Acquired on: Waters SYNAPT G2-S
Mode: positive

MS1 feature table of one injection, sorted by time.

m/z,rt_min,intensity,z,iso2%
245.078,9.35,2.6e2,-,-
524.826,9.35,2.6e2,-,-
622.472,9.35,2.5e2,-,-
365.106,9.35,2.3e2,-,-
136.075,9.35,1.9e2,-,-
301.075,9.41,1.6e3,1,-
187.127,9.41,1.0e3,-,-
352.896,9.41,8.9e2,-,-
319.262,9.41,8.9e2,-,-
146.981,9.41,6.2e2,-,-
501.376,9.41,5.9e2,-,-
111.092,9.41,5.7e2,-,-
200.863,9.41,5.4e2,-,-
498.902,9.41,5.3e2,-,-
446.889,9.41,5.0e2,-,-
137.071,9.41,4.8e2,-,-
692.835,9.41,4.4e2,-,-
350.254,9.41,4.3e2,-,-
634.875,9.41,4.1e2,-,-
311.127,9.41,3.9e2,-,-
373.219,9.41,3.9e2,-,-
245.138,9.41,3.5e2,-,-
175.133,9.41,3.4e2,-,-
309.168,9.41,3.2e2,-,-
182.894,9.41,3.0e2,-,-
269.136,9.41,2.7e2,-,-
431.263,9.41,2.7e2,-,-
107.967,9.41,2.6e2,-,-
136.087,9.41,2.5e2,-,-
174.103,9.41,2.2e2,-,-
171.150,9.49,1.5e3,1,-
427.246,9.49,1.4e3,-,-
257.136,9.49,1.3e3,-,-
114.067,9.49,1.2e3,-,-
327.230,9.49,1.2e3,-,-
199.181,9.49,1.1e3,-,-
252.877,9.49,9.0e2,-,-
233.079,9.49,8.4e2,-,-
332.330,9.49,7.0e2,-,-
282.221,9.49,6.9e2,-,-
